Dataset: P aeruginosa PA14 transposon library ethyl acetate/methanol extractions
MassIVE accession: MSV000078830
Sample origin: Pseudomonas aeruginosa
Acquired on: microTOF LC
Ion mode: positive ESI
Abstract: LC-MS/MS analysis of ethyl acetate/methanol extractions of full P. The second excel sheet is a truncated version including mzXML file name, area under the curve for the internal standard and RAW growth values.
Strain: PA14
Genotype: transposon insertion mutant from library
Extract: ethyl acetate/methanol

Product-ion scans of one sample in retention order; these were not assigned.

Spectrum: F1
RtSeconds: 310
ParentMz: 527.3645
productMz: [169.046, 170.998, 185.014, 187.062, 188.070, 197.137, 203.033, 211.138, 212.138, 291.294, 301.163, 313.142, 357.193, 358.205, 381.265, 382.263, 391.175, 407.201, 410.178, 415.254, 445.088, 491.476]
h: [12, 6, 7, 15, 7, 6, 5, 67, 10, 7, 6, 5, 65, 13, 100, 10, 7, 5, 5, 7, 5, 6]

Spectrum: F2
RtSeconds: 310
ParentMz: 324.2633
productMz: [84.092, 114.031, 146.023, 154.064, 159.074, 160.081, 170.064, 172.080, 173.090, 177.039, 184.082, 185.089, 186.094, 187.101, 198.099, 203.024, 210.096, 212.109, 224.111, 225.120, 259.057, 296.210]
h: [16, 10, 12, 12, 67, 22, 10, 93, 28, 8, 100, 24, 32, 10, 54, 8, 12, 22, 17, 18, 12, 10]

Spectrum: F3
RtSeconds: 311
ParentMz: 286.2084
productMz: [146.061, 147.066, 163.061, 174.052, 175.068, 176.073, 184.070, 186.060, 187.065, 188.076, 200.077, 201.094, 206.921, 216.107]
h: [64, 15, 14, 20, 77, 29, 10, 100, 16, 36, 37, 10, 12, 11]

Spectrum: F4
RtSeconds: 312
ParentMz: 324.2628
productMz: [109.110, 159.070, 160.080, 161.049, 168.083, 172.080, 173.086, 177.047, 183.070, 184.079, 185.089, 186.100, 187.101, 196.083, 197.086, 198.097, 199.098, 210.098, 212.112, 225.114, 226.123, 285.244]
h: [3, 33, 49, 5, 5, 100, 21, 3, 14, 60, 14, 11, 4, 4, 4, 75, 15, 7, 5, 4, 6, 4]

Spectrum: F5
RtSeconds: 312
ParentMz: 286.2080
productMz: [110.070, 130.049, 143.088, 145.054, 146.064, 148.056, 149.073, 159.081, 160.087, 172.079, 174.058, 175.069, 176.073, 185.144, 186.061, 188.201, 189.079, 198.104, 200.098, 202.094, 244.126, 284.201]
h: [14, 14, 10, 15, 20, 10, 13, 21, 12, 11, 51, 100, 13, 12, 97, 11, 20, 14, 10, 15, 13, 11]

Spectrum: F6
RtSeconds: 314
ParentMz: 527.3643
productMz: [85.029, 159.000, 169.045, 170.053, 182.999, 187.064, 211.136, 212.139, 227.094, 245.036, 245.108, 263.043, 287.118, 305.126, 313.153, 357.193, 358.201, 381.123, 381.263, 382.268, 415.235, 424.287]
h: [3, 3, 3, 3, 2, 11, 66, 11, 6, 4, 3, 3, 4, 3, 3, 89, 10, 3, 100, 11, 3, 3]

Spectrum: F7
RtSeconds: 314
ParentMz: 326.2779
productMz: [128.057, 146.030, 156.088, 159.069, 160.080, 168.088, 172.079, 176.073, 181.056, 183.068, 184.089, 185.083, 186.095, 190.042, 191.045, 196.107, 198.106, 212.106, 226.125, 227.132, 256.743, 324.239]
h: [18, 15, 19, 36, 21, 22, 93, 34, 17, 41, 18, 24, 19, 26, 22, 16, 45, 16, 18, 16, 26, 100]

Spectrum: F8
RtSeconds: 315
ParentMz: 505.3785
productMz: [95.090, 107.091, 111.111, 135.121, 153.132, 154.134, 171.143, 172.141, 189.157]
h: [2, 3, 2, 27, 100, 10, 48, 3, 3]

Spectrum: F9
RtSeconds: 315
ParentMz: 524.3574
productMz: [100.051, 129.062, 135.124, 147.064, 153.132, 169.048, 171.143, 187.064, 211.136, 246.111, 263.062, 287.124, 305.118, 323.261, 323.651, 357.194, 358.202, 364.739, 381.264, 382.275, 416.246, 418.794]
h: [6, 9, 15, 6, 55, 17, 11, 16, 63, 8, 10, 11, 6, 7, 6, 87, 7, 6, 100, 6, 7, 6]

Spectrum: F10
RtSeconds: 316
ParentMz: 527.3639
productMz: [95.090, 168.220, 169.056, 170.061, 183.094, 187.061, 211.131, 315.198, 329.167, 356.754, 357.188, 358.191, 359.196, 381.146, 381.266, 382.265, 468.283, 513.564]
h: [10, 8, 9, 6, 8, 12, 75, 6, 6, 3, 82, 26, 6, 4, 100, 28, 4, 8]

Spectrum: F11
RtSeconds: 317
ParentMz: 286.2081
productMz: [93.056, 143.080, 147.068, 159.032, 160.071, 172.078, 174.074, 175.065, 176.073, 186.058, 187.065, 188.073, 189.085, 191.080, 198.095, 200.073, 201.066, 202.088, 241.146, 284.200, 284.337]
h: [17, 9, 14, 8, 13, 9, 10, 100, 10, 65, 24, 47, 21, 16, 14, 9, 10, 34, 8, 13, 23]

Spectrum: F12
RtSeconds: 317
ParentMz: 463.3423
productMz: [112.058, 147.118, 170.993, 175.059, 225.138, 281.184, 289.219, 461.101]
h: [95, 83, 83, 100, 47, 70, 50, 43]

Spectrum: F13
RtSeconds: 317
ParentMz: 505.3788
productMz: [67.058, 95.090, 107.093, 109.103, 110.110, 129.098, 135.120, 136.122, 140.084, 145.023, 153.132, 154.138, 156.973, 171.144, 172.141, 181.150, 189.146, 203.169, 300.194, 352.379, 353.289, 463.207]
h: [8, 8, 12, 6, 7, 8, 40, 7, 8, 8, 100, 32, 8, 67, 11, 8, 9, 7, 6, 6, 12, 7]

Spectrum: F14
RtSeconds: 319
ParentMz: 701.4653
productMz: [85.035, 153.131, 169.048, 199.182, 211.136, 239.160, 274.156, 315.108, 333.116, 357.185, 379.170, 409.292, 410.298, 484.434, 503.250, 504.234, 517.297, 531.277, 532.352, 537.246, 555.352, 556.354]
h: [16, 20, 8, 6, 17, 8, 7, 100, 25, 11, 7, 80, 17, 13, 30, 6, 8, 13, 9, 7, 8, 12]

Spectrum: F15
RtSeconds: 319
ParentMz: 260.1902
productMz: [111.048, 147.075, 159.072, 160.079, 162.058, 175.067, 188.071]
h: [16, 52, 23, 52, 28, 100, 74]

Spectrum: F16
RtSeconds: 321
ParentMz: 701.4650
productMz: [129.054, 169.052, 187.064, 211.134, 229.144, 239.165, 315.113, 316.107, 333.116, 357.187, 358.194, 385.227, 409.294, 410.299, 411.319, 503.249, 504.258, 531.281, 532.276, 555.354, 556.350, 579.396]
h: [10, 6, 9, 26, 7, 18, 97, 18, 24, 14, 7, 11, 100, 15, 7, 51, 17, 22, 7, 27, 13, 7]

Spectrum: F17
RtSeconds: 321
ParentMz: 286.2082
productMz: [98.989, 143.080, 146.069, 147.064, 160.079, 170.110, 173.083, 174.061, 175.069, 176.081, 186.059, 186.865, 187.065, 188.077, 189.078, 200.081, 201.085, 202.107, 284.335]
h: [22, 14, 13, 16, 12, 12, 11, 12, 87, 19, 100, 10, 12, 24, 27, 17, 14, 14, 42]

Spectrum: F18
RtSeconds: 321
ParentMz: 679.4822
productMz: [111.048, 111.093, 121.109, 129.061, 135.116, 153.059, 153.130, 154.134, 157.055, 163.152, 164.154, 171.143, 172.147, 173.150, 181.163, 182.161, 199.172, 200.177, 239.094, 257.108, 275.116, 293.133]
h: [6, 7, 6, 9, 19, 8, 92, 13, 8, 47, 8, 89, 7, 6, 89, 9, 100, 12, 15, 9, 9, 13]

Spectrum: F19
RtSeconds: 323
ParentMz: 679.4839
productMz: [85.032, 109.109, 111.093, 115.081, 135.120, 139.153, 153.061, 153.134, 154.131, 163.150, 164.156, 171.142, 181.165, 182.167, 199.174, 200.175, 201.079, 213.080, 239.097, 257.107, 293.134, 444.711]
h: [13, 19, 14, 17, 35, 10, 29, 82, 8, 100, 11, 71, 94, 11, 71, 12, 20, 14, 29, 8, 17, 8]

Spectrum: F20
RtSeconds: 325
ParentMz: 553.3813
productMz: [211.137, 212.136, 323.284, 357.110, 357.199, 358.183, 383.216, 385.215, 407.274, 408.284, 409.308, 415.267, 470.217, 516.067]
h: [100, 20, 20, 11, 66, 16, 22, 22, 98, 21, 17, 17, 23, 25]

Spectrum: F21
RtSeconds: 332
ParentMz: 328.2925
productMz: [81.074, 120.029, 145.061, 159.076, 163.158, 172.081, 173.081, 184.075, 185.086, 198.095, 199.106, 203.105, 221.108, 240.108, 271.126, 299.233, 305.128, 326.252]
h: [18, 21, 10, 16, 13, 31, 20, 33, 28, 15, 10, 11, 8, 12, 10, 16, 9, 100]

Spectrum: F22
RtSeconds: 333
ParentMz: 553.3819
productMz: [125.131, 162.995, 169.051, 170.061, 187.066, 211.138, 212.136, 229.144, 285.890, 328.277, 330.232, 333.949, 339.106, 357.194, 358.197, 400.246, 407.280, 408.284, 409.295, 416.852, 438.202, 458.377]
h: [5, 4, 7, 6, 18, 66, 10, 6, 10, 5, 8, 10, 5, 74, 33, 5, 100, 12, 19, 6, 4, 4]

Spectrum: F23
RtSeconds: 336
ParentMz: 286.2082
productMz: [93.062, 146.065, 160.079, 175.065, 182.163, 186.060, 188.084, 189.081, 198.092, 201.075, 203.105, 228.141, 255.040, 284.339]
h: [18, 30, 18, 79, 18, 100, 30, 32, 21, 27, 17, 23, 23, 69]

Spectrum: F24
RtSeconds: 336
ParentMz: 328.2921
productMz: [159.071, 168.088, 171.068, 172.076, 184.076, 185.089, 187.100, 199.110, 209.062, 227.103, 231.049, 249.089, 250.096, 256.130, 270.192, 298.219, 301.232, 326.255, 326.396]
h: [9, 9, 7, 25, 35, 21, 6, 6, 9, 8, 8, 6, 7, 7, 9, 8, 8, 100, 10]

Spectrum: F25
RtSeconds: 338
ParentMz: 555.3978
productMz: [169.058, 171.151, 187.074, 198.094, 211.134, 225.147, 237.144, 239.160, 253.140, 270.150, 357.191, 358.197, 359.196, 368.228, 385.218, 407.269, 409.295, 411.193, 447.766, 494.162, 553.347]
h: [11, 7, 11, 9, 35, 7, 7, 37, 12, 8, 64, 15, 10, 13, 52, 14, 100, 6, 12, 10, 14]

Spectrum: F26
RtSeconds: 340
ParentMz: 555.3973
productMz: [169.048, 197.091, 211.134, 221.158, 229.154, 239.169, 267.225, 320.162, 330.208, 357.191, 358.197, 385.222, 386.220, 409.291, 410.295, 411.210, 426.235, 439.243, 452.229, 497.285]
h: [11, 7, 75, 8, 8, 9, 7, 7, 6, 100, 14, 8, 12, 73, 26, 15, 7, 10, 7, 10]

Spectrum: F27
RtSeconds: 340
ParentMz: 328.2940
productMz: [159.071, 159.970, 160.081, 172.078, 175.025, 184.078, 185.087, 186.090, 190.041, 195.145, 223.010, 273.130, 283.126, 302.728, 312.206, 326.250]
h: [38, 8, 18, 23, 13, 33, 19, 17, 15, 13, 18, 13, 13, 19, 14, 100]

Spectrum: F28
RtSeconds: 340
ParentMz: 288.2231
productMz: [129.076, 147.064, 159.072, 162.061, 175.063, 176.085, 186.057, 188.072, 189.076, 190.032, 191.882, 200.073, 212.114, 216.109, 265.051, 272.208, 286.192]
h: [13, 16, 13, 18, 72, 18, 100, 47, 25, 16, 20, 20, 18, 9, 14, 12, 57]

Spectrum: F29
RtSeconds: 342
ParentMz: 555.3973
productMz: [85.035, 116.986, 163.141, 169.048, 187.056, 211.135, 219.058, 239.163, 240.168, 247.131, 251.075, 296.175, 357.186, 358.186, 359.824, 385.227, 386.227, 409.302, 410.306, 411.204, 411.309, 536.359]
h: [13, 11, 10, 12, 16, 74, 11, 59, 10, 13, 10, 13, 100, 21, 23, 46, 10, 97, 80, 10, 12, 12]

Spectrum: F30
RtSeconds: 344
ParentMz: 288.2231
productMz: [95.053, 98.109, 118.068, 147.066, 172.086, 174.986, 175.064, 176.068, 177.072, 184.091, 186.060, 188.090, 189.084, 200.073, 202.072, 203.105, 215.086, 260.206, 286.185]
h: [12, 14, 11, 19, 11, 6, 72, 22, 15, 10, 47, 10, 9, 12, 12, 10, 14, 12, 100]

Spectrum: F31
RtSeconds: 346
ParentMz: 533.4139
productMz: [83.091, 85.027, 95.090, 97.104, 99.084, 107.088, 109.108, 111.116, 117.024, 135.121, 153.133, 154.137, 157.125, 163.153, 164.165, 171.140, 172.146, 181.166, 182.164, 199.174, 200.178, 217.188]
h: [13, 5, 10, 10, 6, 17, 19, 10, 5, 34, 100, 32, 7, 80, 7, 61, 7, 73, 16, 58, 8, 5]

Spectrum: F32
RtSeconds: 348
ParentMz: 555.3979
productMz: [87.051, 153.124, 169.049, 187.059, 191.036, 199.182, 211.137, 239.168, 241.166, 286.191, 296.209, 297.142, 330.139, 357.193, 358.203, 385.218, 386.221, 393.857, 409.294, 410.302, 517.573, 519.344]
h: [10, 8, 13, 14, 5, 5, 33, 21, 6, 6, 4, 5, 6, 100, 28, 32, 4, 7, 83, 18, 7, 6]

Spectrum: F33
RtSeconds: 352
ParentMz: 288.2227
productMz: [128.049, 146.068, 159.080, 162.061, 174.065, 175.065, 176.064, 177.072, 186.061, 187.078, 188.078, 189.084, 203.105, 214.125, 231.126, 282.793, 286.182]
h: [25, 51, 15, 21, 16, 61, 45, 20, 86, 18, 32, 15, 17, 25, 18, 32, 100]

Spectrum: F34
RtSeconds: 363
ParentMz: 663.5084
productMz: [147.134, 239.240, 240.969, 244.903, 251.041, 276.919, 308.109, 325.144, 327.077, 363.183, 383.152, 384.158, 439.205, 440.193, 495.267, 496.271, 497.264, 551.340, 552.339, 607.397, 608.400, 660.305]
h: [6, 5, 7, 5, 5, 10, 8, 6, 7, 6, 31, 7, 60, 9, 100, 17, 6, 29, 24, 23, 13, 10]

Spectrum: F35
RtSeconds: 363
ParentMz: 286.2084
productMz: [129.069, 137.016, 146.065, 147.064, 159.076, 169.115, 175.067, 176.082, 184.087, 186.061, 187.057, 188.078, 190.042, 197.056]
h: [32, 15, 23, 18, 12, 23, 78, 24, 24, 100, 32, 16, 26, 21]

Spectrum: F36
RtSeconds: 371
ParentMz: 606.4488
productMz: [70.072, 144.088, 222.146, 303.150, 333.188, 337.149, 365.165, 393.402, 405.197, 437.216, 537.405, 553.563, 568.524, 604.598]
h: [100, 95, 69, 56, 56, 62, 64, 90, 67, 54, 54, 82, 77, 95]

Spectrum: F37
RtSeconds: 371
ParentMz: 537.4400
productMz: [121.107, 333.181, 535.324]
h: [100, 92, 96]

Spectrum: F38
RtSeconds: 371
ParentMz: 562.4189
productMz: [97.102, 144.081, 200.173, 240.237, 351.184, 518.851]
h: [86, 100, 69, 69, 89, 53]

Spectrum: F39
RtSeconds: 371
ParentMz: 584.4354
productMz: [144.081, 170.078, 245.951, 267.194, 437.349, 499.378, 512.237, 579.290, 580.380, 581.692, 582.193]
h: [82, 62, 100, 59, 62, 71, 62, 97, 65, 88, 85]

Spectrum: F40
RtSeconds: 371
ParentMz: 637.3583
productMz: [83.052, 91.057, 147.117, 159.081, 163.023, 189.166, 240.049, 305.207, 331.044, 337.026, 338.028, 339.047, 351.169, 393.089, 394.107, 469.122, 471.130, 525.182, 526.199, 581.244, 582.248, 583.242]
h: [5, 8, 10, 6, 4, 3, 3, 3, 4, 48, 5, 4, 4, 43, 4, 11, 3, 29, 5, 100, 25, 7]

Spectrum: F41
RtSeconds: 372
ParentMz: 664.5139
productMz: [251.086, 265.977, 307.114, 327.079, 334.975, 363.183, 383.146, 384.159, 439.211, 440.210, 467.539, 495.268, 496.270, 497.277, 546.283, 551.329, 552.333, 553.323, 574.620, 607.398, 608.400, 628.416]
h: [5, 6, 6, 15, 5, 8, 35, 10, 38, 15, 5, 100, 28, 14, 7, 50, 35, 13, 8, 18, 10, 10]

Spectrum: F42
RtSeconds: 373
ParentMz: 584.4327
productMz: [183.180, 226.978, 239.171, 241.176, 283.137, 284.178, 286.181, 307.270, 309.206, 324.396, 496.362, 518.850, 540.339, 579.780]
h: [83, 59, 100, 73, 59, 73, 49, 63, 61, 59, 100, 46, 73, 59]

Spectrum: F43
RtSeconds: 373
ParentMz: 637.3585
productMz: [111.055, 147.118, 151.017, 158.968, 161.105, 181.030, 227.046, 239.052, 250.147, 260.999, 295.107, 337.030, 338.031, 393.087, 394.106, 395.085, 433.159, 440.888, 469.136, 525.189, 581.242, 582.255]
h: [7, 10, 6, 6, 7, 7, 7, 7, 7, 7, 6, 40, 12, 55, 7, 9, 8, 9, 10, 34, 100, 18]

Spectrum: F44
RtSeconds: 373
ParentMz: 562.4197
productMz: [133.082, 144.088, 163.167, 172.078, 177.123, 181.147, 182.164, 188.104, 189.146, 199.174, 209.191, 284.694, 377.217, 533.133]
h: [84, 57, 73, 57, 80, 73, 68, 84, 48, 66, 66, 100, 36, 43]

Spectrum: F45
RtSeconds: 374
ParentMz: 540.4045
productMz: [369.208, 536.671, 537.400, 538.402]
h: [10, 11, 100, 65]

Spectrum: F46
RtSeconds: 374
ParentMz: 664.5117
productMz: [148.125, 251.045, 327.083, 383.146, 384.152, 385.156, 439.198, 477.264, 495.266, 496.271, 497.271, 551.332, 552.334, 553.347, 579.350, 607.390, 608.414]
h: [7, 11, 4, 21, 5, 7, 55, 9, 100, 26, 5, 75, 44, 8, 5, 37, 12]

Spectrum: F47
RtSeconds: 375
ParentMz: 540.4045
productMz: [86.114, 144.088, 176.073, 258.155, 263.125, 288.915, 309.038, 334.193, 401.203, 421.250, 457.341, 498.979, 507.271, 525.288, 537.400, 538.405]
h: [11, 11, 11, 13, 7, 8, 10, 15, 15, 7, 7, 9, 7, 7, 100, 45]

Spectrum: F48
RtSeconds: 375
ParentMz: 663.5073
productMz: [307.107, 308.109, 319.228, 327.083, 383.142, 383.964, 384.152, 439.210, 440.216, 441.209, 468.877, 494.121, 495.269, 496.276, 497.292, 551.337, 552.335, 579.335, 606.385, 607.405, 608.420, 609.396]
h: [11, 6, 7, 17, 54, 8, 5, 73, 42, 17, 6, 6, 100, 28, 16, 64, 51, 10, 6, 71, 14, 6]

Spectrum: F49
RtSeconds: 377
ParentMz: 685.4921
productMz: [301.233, 497.257, 551.315, 553.337, 608.389, 669.063]
h: [100, 74, 68, 65, 68, 71]

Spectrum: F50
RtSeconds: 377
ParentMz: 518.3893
productMz: [89.013, 115.020, 133.036, 143.017, 314.214, 468.021]
h: [35, 17, 26, 100, 19, 18]

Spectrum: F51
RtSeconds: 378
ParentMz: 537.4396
productMz: [332.227, 431.622, 531.118]
h: [100, 86, 86]

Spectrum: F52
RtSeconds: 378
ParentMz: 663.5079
productMz: [119.088, 147.118, 251.056, 307.116, 327.083, 328.092, 383.150, 384.152, 439.204, 440.208, 495.268, 496.272, 497.272, 503.531, 551.328, 552.336, 553.353, 607.394, 608.396, 628.911]
h: [4, 5, 3, 5, 13, 3, 26, 10, 42, 16, 100, 23, 5, 7, 53, 28, 4, 37, 10, 4]

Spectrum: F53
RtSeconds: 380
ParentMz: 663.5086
productMz: [130.092, 143.034, 301.211, 302.229, 307.111, 327.079, 363.194, 364.191, 383.147, 439.207, 440.211, 441.236, 495.269, 496.269, 536.922, 551.329, 552.338, 553.339, 607.392, 608.399, 650.269, 661.441]
h: [4, 3, 4, 4, 11, 7, 9, 3, 37, 80, 22, 4, 100, 40, 4, 84, 32, 5, 24, 20, 4, 11]

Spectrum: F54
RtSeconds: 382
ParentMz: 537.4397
productMz: [301.211, 324.167, 333.145, 369.212, 370.213, 371.219, 390.461, 496.290]
h: [86, 76, 73, 100, 62, 73, 86, 57]

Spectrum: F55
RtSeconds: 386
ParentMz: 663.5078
productMz: [122.923, 147.118, 251.051, 262.185, 327.086, 363.170, 383.146, 384.130, 409.145, 439.204, 440.213, 449.347, 471.905, 495.270, 496.273, 499.093, 551.334, 552.342, 607.390, 608.403, 609.403, 661.482]
h: [3, 3, 4, 4, 9, 6, 27, 5, 4, 68, 17, 4, 6, 100, 33, 5, 61, 22, 23, 16, 5, 7]

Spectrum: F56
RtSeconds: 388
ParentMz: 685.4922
productMz: [150.024, 327.066, 385.240, 403.312, 439.184, 496.297, 497.268, 552.336, 569.436, 572.223, 608.387, 683.144]
h: [59, 37, 41, 40, 24, 35, 52, 100, 38, 51, 52, 33]

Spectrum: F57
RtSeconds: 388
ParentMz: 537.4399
productMz: [264.990, 283.266, 369.213, 370.250, 399.328, 463.715, 496.299, 497.301, 515.849]
h: [14, 18, 10, 29, 14, 16, 100, 26, 35]

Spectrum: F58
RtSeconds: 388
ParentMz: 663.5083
productMz: [91.057, 184.962, 242.961, 290.011, 307.024, 307.108, 308.030, 327.079, 383.144, 384.154, 439.207, 440.205, 495.269, 496.270, 503.536, 551.333, 552.330, 553.360, 607.400, 608.395, 609.429, 661.484]
h: [6, 4, 4, 5, 7, 7, 6, 13, 31, 10, 61, 22, 100, 33, 5, 80, 24, 8, 25, 15, 19, 45]

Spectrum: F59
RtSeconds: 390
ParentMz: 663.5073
productMz: [147.122, 327.081, 328.080, 357.145, 383.142, 384.151, 392.454, 439.208, 440.211, 495.267, 496.279, 497.271, 551.164, 551.332, 552.346, 553.339, 569.359, 584.485, 607.395, 608.393, 609.397, 661.493]
h: [5, 7, 7, 4, 42, 11, 4, 79, 19, 100, 20, 17, 4, 71, 20, 10, 4, 7, 42, 9, 7, 26]

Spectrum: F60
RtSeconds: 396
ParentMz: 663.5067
productMz: [70.072, 147.123, 307.114, 309.285, 327.085, 371.171, 383.143, 384.148, 419.225, 439.206, 440.211, 441.237, 495.268, 496.268, 497.274, 550.283, 551.330, 552.327, 553.335, 607.395, 608.405, 609.415]
h: [3, 5, 3, 3, 15, 3, 47, 13, 4, 80, 14, 3, 100, 22, 6, 3, 75, 23, 5, 38, 9, 5]

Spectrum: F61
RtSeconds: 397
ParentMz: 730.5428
productMz: [87.051, 133.090, 153.092, 158.968, 177.115, 313.289, 422.310, 509.327, 509.671, 510.018, 685.440, 686.444, 687.452, 688.448]
h: [3, 3, 2, 3, 3, 2, 3, 7, 4, 3, 33, 100, 42, 7]

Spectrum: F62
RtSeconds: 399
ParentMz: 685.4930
productMz: [133.090, 144.080, 166.103, 169.197, 177.132, 221.140, 309.195, 385.159, 496.278, 497.287, 552.326, 553.322, 567.324, 609.413, 643.105, 647.591, 664.192, 668.586, 681.743, 682.072, 683.468]
h: [56, 54, 100, 46, 46, 52, 40, 71, 63, 63, 48, 69, 44, 46, 42, 85, 58, 54, 27, 29, 54]

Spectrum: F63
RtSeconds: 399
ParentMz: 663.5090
productMz: [147.124, 251.061, 255.163, 307.116, 327.078, 363.185, 383.147, 385.152, 419.238, 439.207, 440.206, 441.226, 487.977, 495.268, 496.275, 497.284, 551.331, 552.331, 553.338, 594.033, 607.390, 608.399]
h: [6, 5, 5, 9, 7, 9, 35, 6, 5, 40, 17, 6, 5, 81, 14, 10, 100, 23, 6, 5, 15, 8]
